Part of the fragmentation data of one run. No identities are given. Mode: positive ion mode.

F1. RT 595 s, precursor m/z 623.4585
312.9575 : 853; 329.1186 : 787; 333.0458 : 1035; 347.0328 : 1141; 351.1128 : 838; 352.1136 : 1571; 357.9285 : 768; 369.0826 : 3259; 405.0219 : 795; 419.1047 : 897; 423.2111 : 10000; 424.1846 : 1246; 425.2583 : 1169; 441.1749 : 1295; 477.2504 : 4067; 478.1626 : 841; 481.5532 : 1114; 495.1896 : 5444; 496.2369 : 1122; 511.9908 : 835; 551.1534 : 6978; 552.1597 : 1979; 569.1760 : 4614; 570.1311 : 1274; 576.1750 : 760; 587.1030 : 880; 588.2536 : 923; 589.1830 : 815; 593.1161 : 829; 604.2272 : 2898; 605.1581 : 2661; 605.3310 : 1187; 606.1973 : 2444; 606.5318 : 1493; 612.7093 : 811; 614.2579 : 995

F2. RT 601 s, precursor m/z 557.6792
219.1945 : 452; 243.2172 : 2123; 244.1702 : 253; 259.2384 : 217; 261.2215 : 1996; 262.1547 : 253; 279.1973 : 10000; 280.1843 : 1541; 319.2456 : 276; 385.3518 : 227; 389.3311 : 332; 403.3641 : 3875; 404.3815 : 658; 410.2797 : 253; 423.2733 : 260; 429.3626 : 252; 443.3407 : 418; 445.2644 : 292; 459.3506 : 232; 503.3823 : 595; 521.4100 : 3591; 522.4128 : 1332; 539.4090 : 4265; 540.4078 : 961

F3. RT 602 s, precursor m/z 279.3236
107.1127 : 775; 109.1432 : 1116; 121.1056 : 1644; 123.1016 : 992; 131.1165 : 963; 133.1019 : 701; 135.0952 : 2057; 137.1252 : 909; 145.0918 : 695; 147.0764 : 729; 149.1157 : 2559; 151.0851 : 1006; 153.1005 : 1299; 159.1711 : 749; 161.1039 : 726; 163.1020 : 1652; 165.0928 : 859; 167.1049 : 2488; 173.1203 : 718; 175.1765 : 390; 177.1008 : 1231; 179.1476 : 783; 181.0543 : 1188; 187.0927 : 890; 191.1108 : 483; 195.0676 : 902; 205.1167 : 342; 209.1072 : 699; 215.1922 : 361; 219.1786 : 2373; 223.1882 : 643; 233.2123 : 416; 243.1787 : 9546; 244.1561 : 1576; 261.1799 : 10000; 262.1230 : 1414

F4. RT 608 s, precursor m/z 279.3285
107.0828 : 1061; 109.1376 : 568; 119.1060 : 772; 121.1171 : 1164; 123.1397 : 776; 131.1015 : 1041; 133.0533 : 1097; 135.0922 : 1552; 137.0901 : 718; 145.0633 : 791; 147.1017 : 830; 149.0333 : 2698; 151.1556 : 803; 153.0947 : 1324; 159.1209 : 853; 161.1102 : 997; 163.1057 : 1165; 165.0914 : 1312; 167.0836 : 2123; 173.1638 : 1136; 175.1433 : 599; 177.1577 : 1299; 179.1312 : 565; 181.0506 : 1737; 187.0845 : 1160; 191.1175 : 859; 195.1664 : 1133; 209.0856 : 840; 217.1409 : 726; 219.2444 : 2112; 223.0963 : 606; 243.1557 : 10000; 244.1932 : 1755; 259.1682 : 1032; 261.1841 : 8242; 262.1488 : 1058

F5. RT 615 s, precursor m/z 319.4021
132.0845 : 5039; 135.0490 : 590; 160.9581 : 1351; 189.1780 : 2783; 203.0207 : 973; 206.9650 : 4377; 216.9597 : 4402; 219.9589 : 3455; 226.2716 : 1985; 230.9634 : 2024; 237.9949 : 417; 265.0845 : 7095; 273.1465 : 2191; 282.3031 : 9004; 283.1102 : 10000; 284.1348 : 5542; 289.9594 : 5137; 291.3011 : 1838; 299.8342 : 2405; 301.1656 : 9297; 301.9642 : 9199

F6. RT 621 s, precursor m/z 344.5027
100.0497 : 287; 102.0950 : 5303; 118.1467 : 512; 120.0716 : 10000; 121.0571 : 558; 133.1468 : 399; 146.9520 : 272; 162.9094 : 306; 163.1788 : 387; 177.0270 : 209; 240.0980 : 262; 247.1782 : 203; 276.0533 : 280; 282.2335 : 718; 282.9926 : 302; 297.1188 : 325; 298.2082 : 596; 300.3040 : 7871; 301.3458 : 1719; 308.1157 : 304; 309.1471 : 223; 317.8970 : 266; 325.1352 : 708; 326.0941 : 284; 327.1457 : 961; 342.7714 : 203

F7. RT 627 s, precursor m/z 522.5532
184.0319 : 10000; 185.0300 : 959; 504.3181 : 7515; 505.3809 : 1819

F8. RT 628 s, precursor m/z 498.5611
236.0824 : 1219; 480.3423 : 10000; 481.2939 : 3179; 482.3705 : 451

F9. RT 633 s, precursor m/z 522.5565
184.0373 : 8062; 184.9998 : 487; 463.1908 : 280; 503.2695 : 360; 504.3203 : 10000; 505.3056 : 3120; 506.4114 : 385

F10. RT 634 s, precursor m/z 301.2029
116.0217 : 963; 125.0523 : 603; 170.9153 : 1239; 201.9279 : 459; 214.9593 : 360; 219.1133 : 255; 220.9595 : 976; 227.0844 : 1245; 230.9904 : 417; 237.8664 : 872; 238.2773 : 321; 245.0486 : 10000; 246.0529 : 825; 247.1783 : 850; 255.3023 : 274; 261.0537 : 244; 262.9904 : 479; 265.0844 : 887; 270.2720 : 936; 271.0530 : 326; 281.0397 : 1000; 282.1676 : 2262; 283.2082 : 1514; 285.1151 : 623

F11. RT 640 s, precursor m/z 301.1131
102.1156 : 1356; 107.1468 : 3245; 135.0534 : 1447; 165.1155 : 3267; 170.9759 : 1232; 216.1461 : 1713; 218.8969 : 2402; 219.9909 : 1978; 225.0218 : 2361; 229.1157 : 1421; 230.2128 : 1375; 239.9906 : 2817; 245.0146 : 10000; 256.2115 : 1332; 257.0237 : 2732; 270.1467 : 1931; 271.1678 : 1445; 272.9404 : 2590; 279.2405 : 2090; 281.1482 : 5356; 281.2892 : 2091; 282.1628 : 7183; 282.7108 : 3892; 282.9687 : 3379; 283.2526 : 4863; 284.3329 : 2050; 290.7719 : 2103

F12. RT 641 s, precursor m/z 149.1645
130.0215 : 8319; 131.8968 : 10000

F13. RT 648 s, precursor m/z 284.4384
108.9904 : 585; 121.1401 : 890; 133.0825 : 275; 137.1598 : 1732; 151.0849 : 865; 155.0206 : 377; 162.9278 : 872; 165.1464 : 781; 178.0842 : 1123; 181.0217 : 465; 191.1468 : 1132; 194.9907 : 446; 196.0846 : 606; 197.2406 : 576; 198.2080 : 311; 201.2404 : 876; 212.0530 : 1193; 213.1778 : 1052; 215.0531 : 613; 225.1468 : 674; 226.1781 : 1160; 231.1463 : 466; 239.1206 : 4927; 240.1467 : 955; 241.1773 : 592; 247.1355 : 2922; 248.0638 : 1541; 250.0515 : 234; 252.2427 : 367; 254.9590 : 874; 255.1850 : 837; 264.3078 : 4861; 265.1445 : 10000; 267.0207 : 307; 267.2427 : 1133

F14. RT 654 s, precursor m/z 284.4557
109.0530 : 1198; 111.0723 : 794; 112.8662 : 668; 135.0410 : 1436; 139.1339 : 1035; 149.1025 : 1005; 159.0228 : 1793; 161.0841 : 833; 164.0218 : 776; 165.0166 : 1929; 167.0221 : 1016; 171.0676 : 1599; 179.1260 : 1058; 181.0442 : 649; 183.8634 : 891; 196.9279 : 901; 197.2154 : 806; 207.0745 : 673; 211.9319 : 1198; 212.1069 : 1342; 223.0843 : 934; 227.1155 : 719; 241.1013 : 662; 247.1502 : 4685; 248.1498 : 1915; 256.2720 : 1227; 265.1588 : 10000; 266.1411 : 2769; 267.1262 : 2803; 271.0218 : 1229

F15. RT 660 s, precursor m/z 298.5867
183.1458 : 2343; 184.0219 : 764; 279.1961 : 10000; 281.2354 : 208

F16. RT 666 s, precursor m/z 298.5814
129.1471 : 392; 135.0096 : 284; 151.0842 : 279; 153.1775 : 298; 161.1467 : 263; 165.0846 : 209; 183.0840 : 302; 191.2067 : 446; 203.0530 : 533; 223.0475 : 1097; 233.2209 : 4075; 243.1353 : 1713; 261.1984 : 2333; 262.2089 : 204; 266.9274 : 302; 268.2090 : 329; 276.9329 : 205; 279.1844 : 10000; 280.0870 : 885; 280.3280 : 356; 281.2184 : 268; 283.0530 : 262; 287.2093 : 660; 296.8189 : 537

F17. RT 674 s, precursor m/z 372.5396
102.0972 : 461; 120.1036 : 9204; 127.0435 : 222; 177.1783 : 245; 231.8969 : 216; 248.9906 : 222; 259.0551 : 782; 311.3760 : 287; 326.3998 : 693; 328.3552 : 10000; 329.3347 : 1333; 353.3859 : 243; 356.1942 : 356

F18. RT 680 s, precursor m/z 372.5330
120.1190 : 8965; 125.1366 : 649; 133.1474 : 930; 145.0846 : 696; 161.0238 : 652; 169.0720 : 637; 206.0218 : 643; 230.8653 : 567; 231.1216 : 579; 244.9594 : 565; 268.2576 : 1027; 270.2019 : 903; 284.2747 : 734; 296.3655 : 623; 300.7467 : 1137; 310.1170 : 1008; 311.2526 : 890; 318.1165 : 889; 322.2349 : 850; 327.0838 : 1239; 328.4058 : 10000; 329.3109 : 2944; 334.0842 : 653; 336.3033 : 557; 337.2361 : 1295; 341.2405 : 1074; 344.1075 : 792; 352.3176 : 801; 353.1555 : 3186; 354.3521 : 643; 354.9640 : 622; 355.2155 : 732; 356.2992 : 775; 363.1159 : 829; 364.8105 : 734; 368.2407 : 813

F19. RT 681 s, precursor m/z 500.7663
236.1082 : 760; 338.2620 : 307; 355.1079 : 285; 359.0985 : 261; 439.2556 : 349; 441.1456 : 250; 443.2310 : 586; 453.1312 : 257; 469.2498 : 322; 481.3094 : 1584; 482.3555 : 10000; 483.3422 : 3062; 484.4358 : 1172; 485.2418 : 593; 490.0223 : 205

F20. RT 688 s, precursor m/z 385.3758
134.0807 : 4412; 165.0527 : 1270; 198.2100 : 1191; 227.1374 : 4807; 235.0218 : 993; 251.2093 : 2233; 255.2094 : 3074; 257.9276 : 2263; 268.0845 : 2494; 270.0217 : 1666; 272.0844 : 1088; 281.1765 : 936; 288.0843 : 1484; 297.0841 : 1163; 298.2090 : 3081; 299.6768 : 870; 310.8659 : 3115; 324.2082 : 1029; 326.9909 : 1597; 333.2403 : 1387; 340.2730 : 10000; 344.3652 : 2306; 347.1780 : 1072; 347.8967 : 1294; 348.0870 : 2883; 349.3968 : 1216; 351.9280 : 2109; 353.1217 : 4575; 356.6786 : 2123; 357.9275 : 2554; 365.3968 : 2338; 366.0936 : 3240; 367.1157 : 3022; 367.3114 : 1409; 369.1155 : 2186; 379.4283 : 6104

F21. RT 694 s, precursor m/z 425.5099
207.1179 : 242; 281.0916 : 944; 309.1310 : 549; 327.1004 : 217; 365.1805 : 10000; 366.1501 : 1954; 367.1563 : 349; 369.1306 : 269; 379.2820 : 331; 389.3412 : 411; 407.3063 : 1775; 408.2955 : 427

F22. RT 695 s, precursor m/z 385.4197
134.0845 : 2844; 164.1155 : 2347; 195.0530 : 2727; 199.0564 : 3713; 217.0742 : 2263; 243.1470 : 3118; 254.1345 : 2859; 255.1037 : 5698; 258.9422 : 3062; 264.9637 : 2773; 271.0215 : 2401; 272.9202 : 6299; 279.1040 : 10000; 283.1006 : 2485; 285.1780 : 2491; 289.2725 : 3047; 296.2008 : 3760; 300.0538 : 6748; 305.2413 : 2937; 305.6788 : 4702; 324.3792 : 8838; 328.3067 : 3320; 338.3721 : 6587; 340.3747 : 7588; 342.8257 : 2350; 349.1614 : 7622; 352.2995 : 4055; 354.0840 : 2252; 365.3175 : 4126; 366.2130 : 7158; 367.1894 : 6436; 368.2064 : 7437; 375.1163 : 3054; 380.9909 : 2445; 383.3017 : 4246

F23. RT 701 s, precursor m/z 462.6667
155.1620 : 10000; 156.1585 : 1615; 192.8967 : 213; 307.2870 : 6265; 308.2629 : 7476; 309.2451 : 1437; 333.1803 : 231; 350.9605 : 233; 363.2404 : 277; 376.3975 : 247; 427.2227 : 243; 443.2294 : 665; 444.2924 : 489

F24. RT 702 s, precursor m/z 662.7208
218.0763 : 994; 219.0869 : 288; 236.1115 : 531; 336.1353 : 10000; 337.1630 : 1578; 338.0905 : 334; 354.1193 : 954; 449.2286 : 3821; 450.2386 : 901; 467.2721 : 273; 481.2181 : 236; 549.2584 : 9092; 550.2426 : 3047; 551.2482 : 537

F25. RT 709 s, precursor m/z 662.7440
196.1655 : 467; 218.0884 : 907; 331.0149 : 552; 336.1288 : 9600; 337.1033 : 2335; 347.2117 : 627; 348.9959 : 622; 350.1127 : 652; 351.1374 : 1332; 353.2054 : 2340; 354.1631 : 2625; 365.2281 : 597; 368.1798 : 605; 449.2435 : 2944; 450.2284 : 1490; 481.2296 : 1401; 495.2464 : 452; 496.1969 : 551; 520.4275 : 499; 543.3687 : 475; 544.2378 : 742; 549.2341 : 10000; 550.2396 : 3518; 551.3052 : 2820; 563.2092 : 501; 577.2361 : 450; 607.2898 : 1110; 608.2189 : 589; 625.0677 : 789; 626.1996 : 632; 627.1032 : 842; 642.3605 : 883; 643.3379 : 2332; 644.1850 : 1686; 645.1469 : 771; 645.3503 : 1042

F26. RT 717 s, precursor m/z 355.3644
156.0953 : 1089; 184.1811 : 518; 186.1710 : 7607; 186.9007 : 786; 188.9473 : 446; 211.0218 : 445; 214.1868 : 10000; 215.0576 : 387; 225.0280 : 512; 240.2717 : 680; 242.8415 : 406; 245.2630 : 1035; 263.1357 : 3257; 265.1983 : 765; 268.9161 : 795; 271.0449 : 2013; 271.9314 : 450; 276.9919 : 787; 284.9340 : 804; 292.9380 : 546; 295.1893 : 701; 307.0237 : 559; 308.0426 : 831; 321.0532 : 1001; 331.7103 : 1486; 332.0648 : 456; 332.8685 : 598; 335.1456 : 1354; 336.2222 : 6772; 337.2281 : 3953; 339.2978 : 759

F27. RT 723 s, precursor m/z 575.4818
217.0219 : 2043; 250.1240 : 2045; 279.2359 : 2031; 280.1171 : 2087; 297.0311 : 3396; 297.9502 : 2397; 313.0675 : 1919; 334.2094 : 1870; 359.0107 : 2661; 367.2198 : 2361; 393.1218 : 3127; 404.1155 : 2417; 405.2099 : 2380; 412.0824 : 2532; 413.2429 : 1981; 427.0993 : 2661; 431.1027 : 2167; 453.1789 : 3972; 459.1209 : 1895; 506.2411 : 2172; 529.0452 : 2617; 533.0069 : 3179; 539.1503 : 5459; 540.4397 : 2048; 541.3342 : 2717; 544.0845 : 1909; 556.2877 : 2098; 557.1522 : 5049; 557.3605 : 4048; 557.5673 : 2195; 557.8643 : 3159; 558.3912 : 10000; 559.3492 : 3462; 564.7145 : 2615; 567.2158 : 2083; 567.8055 : 2018

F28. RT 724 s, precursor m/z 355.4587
124.1678 : 1765; 171.0177 : 1744; 182.9909 : 1702; 186.2176 : 4963; 189.0791 : 3447; 196.1152 : 1812; 214.2424 : 3550; 226.2717 : 1562; 242.1468 : 1682; 243.1132 : 2052; 252.2719 : 1390; 263.2009 : 2529; 269.0263 : 1908; 271.0641 : 1493; 281.2301 : 2764; 283.8654 : 1355; 294.0836 : 1600; 294.7738 : 2000; 295.2441 : 2336; 303.3029 : 1519; 315.0662 : 2059; 318.3654 : 1613; 319.2773 : 1378; 321.2675 : 2693; 331.8028 : 3296; 332.2545 : 4224; 333.1470 : 2188; 336.1607 : 10000; 336.6795 : 2676; 337.2453 : 9131; 338.2138 : 6807; 338.3609 : 1354

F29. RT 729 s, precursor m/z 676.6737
218.0578 : 1403; 232.1110 : 652; 236.1184 : 397; 249.9947 : 274; 336.1443 : 7959; 337.1353 : 1392; 337.2837 : 228; 338.1103 : 309; 350.1686 : 4934; 351.1448 : 1166; 354.1447 : 1326; 368.1503 : 465; 379.2176 : 224; 449.2349 : 1726; 450.2369 : 553; 463.2412 : 2357; 464.2044 : 566; 467.3221 : 283; 549.2524 : 4636; 550.2114 : 1417; 551.2578 : 272; 563.2431 : 10000; 564.2589 : 2368; 565.2302 : 262; 657.4136 : 487; 658.4688 : 225

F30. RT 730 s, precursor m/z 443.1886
135.1255 : 1102; 151.0136 : 602; 160.1165 : 610; 205.1440 : 835; 208.0533 : 720; 219.1701 : 2234; 222.0065 : 1034; 241.1706 : 651; 245.1305 : 697; 247.1708 : 991; 277.1505 : 864; 279.1317 : 609; 299.1414 : 1954; 311.1987 : 1105; 312.1334 : 826; 315.0801 : 667; 316.0853 : 719; 317.2115 : 1001; 333.0497 : 1086; 344.3651 : 594; 362.1000 : 1046; 373.1846 : 684; 387.2311 : 829; 395.3386 : 1447; 397.3022 : 891; 405.2455 : 1447; 406.1684 : 1633; 407.2065 : 1610; 413.3002 : 647; 422.9093 : 613; 423.2829 : 10000; 423.8078 : 1158; 424.2570 : 4988; 425.2524 : 5283; 426.2715 : 2208; 427.1670 : 689

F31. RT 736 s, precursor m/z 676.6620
218.0159 : 1708; 232.1199 : 1506; 236.0936 : 859; 320.9994 : 558; 336.1295 : 10000; 337.0620 : 730; 347.1526 : 381; 350.1425 : 4055; 354.0787 : 663; 368.2032 : 819; 377.1957 : 1049; 379.1086 : 580; 383.1460 : 448; 393.1781 : 392; 395.1717 : 396; 399.7185 : 377; 449.2027 : 1318; 452.2460 : 590; 463.2062 : 2573; 464.2435 : 775; 481.1649 : 765; 549.2338 : 4231; 550.2465 : 687; 563.2603 : 8677; 564.2946 : 2240; 565.2620 : 666; 615.3779 : 471; 631.3306 : 464; 633.3441 : 716; 639.1105 : 374; 641.3253 : 981; 642.4284 : 410; 657.3680 : 823; 658.3043 : 609; 659.3337 : 1276; 660.3283 : 447

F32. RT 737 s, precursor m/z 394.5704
128.0736 : 860; 130.0194 : 717; 134.1093 : 768; 147.0514 : 859; 164.1095 : 974; 197.1204 : 692; 213.2024 : 811; 227.1561 : 729; 248.2775 : 699; 251.1584 : 2925; 253.1604 : 1013; 255.2048 : 1100; 260.1945 : 1445; 267.1997 : 1266; 269.1764 : 3535; 271.1949 : 1812; 276.2961 : 1130; 293.1394 : 4150; 300.2415 : 1445; 307.1721 : 1600; 311.1792 : 8862; 316.2086 : 718; 318.2834 : 3074; 319.2783 : 867; 325.1788 : 1273; 334.3448 : 3433; 335.2411 : 1920; 336.2361 : 3501; 337.2166 : 812; 358.2167 : 1575; 360.3171 : 2158; 362.2368 : 1094; 375.2707 : 1754; 376.3008 : 3496; 377.2875 : 10000; 378.3064 : 710

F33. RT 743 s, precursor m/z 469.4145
218.9281 : 561; 268.0687 : 531; 299.1444 : 1627; 301.1461 : 715; 312.3318 : 721; 314.9837 : 581; 315.2736 : 732; 319.1473 : 494; 325.1437 : 10000; 326.0543 : 574; 335.8986 : 487; 337.2911 : 483; 343.1167 : 994; 347.1157 : 612; 369.0533 : 480; 377.2332 : 640; 377.3897 : 583; 381.1811 : 518; 388.8283 : 775; 390.2153 : 558; 397.1737 : 856; 407.2172 : 833; 411.1854 : 1436; 422.4004 : 660; 423.3233 : 764; 424.2307 : 767; 428.3482 : 637; 429.1510 : 488; 432.9619 : 702; 433.3009 : 468; 435.4609 : 576; 449.2007 : 835; 451.2196 : 1783; 454.3668 : 468; 459.3913 : 761; 462.3032 : 864

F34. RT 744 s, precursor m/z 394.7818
121.0461 : 763; 147.1113 : 1016; 187.1116 : 834; 195.0403 : 851; 199.0283 : 1664; 227.1423 : 930; 235.0707 : 914; 241.1437 : 1346; 249.0960 : 1503; 251.0905 : 1564; 253.0590 : 795; 267.1844 : 2546; 268.0460 : 2379; 269.1821 : 3389; 281.2032 : 1426; 291.2919 : 1064; 293.2159 : 2593; 294.0410 : 837; 305.0222 : 1316; 307.2221 : 764; 311.2212 : 6484; 318.2578 : 1060; 321.2887 : 858; 323.0757 : 1178; 335.3018 : 1509; 336.2633 : 1677; 337.1299 : 2163; 347.1475 : 1039; 349.0656 : 955; 350.2215 : 936; 358.2805 : 2004; 366.3655 : 847; 375.2354 : 8306; 375.4208 : 896; 376.2325 : 1573; 377.2654 : 10000

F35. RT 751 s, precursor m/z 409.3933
123.1586 : 693; 132.9455 : 457; 147.0553 : 466; 171.1660 : 960; 175.0409 : 697; 187.1298 : 712; 197.0380 : 518; 198.8715 : 480; 200.0923 : 631; 211.1125 : 6406; 212.1253 : 831; 213.0710 : 972; 215.0471 : 748; 225.1017 : 813; 227.0460 : 776; 237.1695 : 721; 245.1430 : 853; 251.1531 : 823; 265.0250 : 433; 267.1456 : 414; 269.1311 : 10000; 270.1703 : 1768; 277.0522 : 461; 281.1444 : 763; 283.0806 : 633; 284.0787 : 447; 285.1916 : 1467; 293.1037 : 586; 308.2720 : 540; 321.1416 : 730; 326.1797 : 490; 351.2499 : 696; 381.2534 : 715; 391.2316 : 5054; 392.3557 : 718; 393.2189 : 1023

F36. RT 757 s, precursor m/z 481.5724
252.1780 : 222; 310.0380 : 258; 351.2222 : 228; 355.1714 : 10000; 356.2057 : 2021; 357.2711 : 303; 403.2210 : 219; 406.0825 : 206; 407.1601 : 315; 408.2701 : 230; 453.3428 : 3247; 462.2191 : 797; 463.1195 : 686; 464.1941 : 385; 465.2884 : 226

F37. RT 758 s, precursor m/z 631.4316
236.0217 : 690; 237.0790 : 209; 277.1781 : 231; 317.1799 : 7065; 318.1685 : 1359; 319.1828 : 5146; 320.1826 : 1641; 322.1465 : 243; 326.1471 : 217; 335.1752 : 10000; 336.2098 : 1356; 337.2106 : 7134; 338.2285 : 1283; 372.2380 : 854; 373.1673 : 1273; 390.2145 : 411; 391.2111 : 446; 392.3257 : 324; 431.2093 : 226; 456.3509 : 1581; 457.3620 : 3140; 458.3369 : 637; 458.4953 : 265; 469.2597 : 214; 474.3844 : 238; 475.4162 : 1951; 476.3846 : 390; 545.6176 : 209; 551.3033 : 209; 604.7095 : 219; 611.3728 : 210; 612.2780 : 417; 612.5095 : 390; 613.3322 : 685; 614.4950 : 598; 615.3088 : 411

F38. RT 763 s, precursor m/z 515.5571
243.0620 : 238; 349.1449 : 216; 350.2241 : 4109; 350.7124 : 1212; 351.1796 : 302; 352.2631 : 261; 371.0844 : 225; 391.2149 : 380; 395.2979 : 10000; 396.3433 : 2021; 397.2397 : 360; 404.9310 : 230; 411.3022 : 322; 413.2407 : 280; 415.2273 : 682; 423.1568 : 227; 434.5218 : 231; 435.3054 : 2313; 436.2682 : 512; 439.0842 : 280; 455.2148 : 255; 457.3878 : 1234; 458.3018 : 807; 470.3293 : 228; 479.0366 : 215; 481.3733 : 266; 482.2769 : 220; 487.2289 : 257; 496.3374 : 845; 496.9689 : 233; 497.2081 : 531; 497.4613 : 239; 498.0960 : 418; 498.3123 : 255; 499.3483 : 274; 506.8074 : 216

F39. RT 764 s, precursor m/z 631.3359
236.1730 : 699; 262.9438 : 491; 303.0763 : 506; 315.1632 : 612; 317.1664 : 9482; 318.1233 : 1610; 319.2207 : 3154; 320.1371 : 601; 321.1332 : 597; 333.1608 : 1902; 335.1826 : 10000; 336.2490 : 1259; 337.2130 : 8218; 338.1462 : 599; 345.1515 : 797; 353.1800 : 958; 372.1170 : 508; 391.0797 : 503; 456.4684 : 637; 457.2965 : 1390; 475.3792 : 1553; 485.1335 : 482; 529.2565 : 494; 559.8036 : 469; 587.1948 : 923; 591.3339 : 475; 594.1110 : 461; 595.4922 : 473; 597.4137 : 1556; 599.4840 : 457; 611.3639 : 4109; 612.4093 : 3777; 613.3387 : 4905; 614.3857 : 1614; 615.4161 : 2212; 619.7750 : 660

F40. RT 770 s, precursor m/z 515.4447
254.1507 : 1105; 259.0123 : 1164; 299.0870 : 960; 327.1739 : 951; 335.2517 : 2241; 337.1045 : 1536; 341.2602 : 1450; 371.2843 : 1433; 391.1719 : 1003; 395.2439 : 2129; 413.0225 : 1197; 413.2610 : 959; 414.3070 : 1531; 415.2925 : 1600; 416.1731 : 948; 417.2683 : 1100; 433.3281 : 1047; 435.3302 : 10000; 436.2208 : 1031; 443.3636 : 1107; 453.2638 : 3862; 456.1975 : 1088; 457.3899 : 1246; 469.2365 : 2786; 471.2120 : 5562; 478.1406 : 1282; 479.2029 : 2747; 480.1622 : 1967; 482.2498 : 1311; 495.2345 : 1183; 496.2975 : 4846; 496.9999 : 3118; 497.3246 : 5239; 498.0165 : 1852; 498.2860 : 1934; 499.3624 : 1781

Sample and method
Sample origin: Fungi
Acquired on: amaZon X
Preparation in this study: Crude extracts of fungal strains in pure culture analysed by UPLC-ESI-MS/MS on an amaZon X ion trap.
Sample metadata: method: UPLC-ESI-MS/MS, amaZon X; material: crude extract of pure fungal culture; setting: root endosphere isolate
Dataset: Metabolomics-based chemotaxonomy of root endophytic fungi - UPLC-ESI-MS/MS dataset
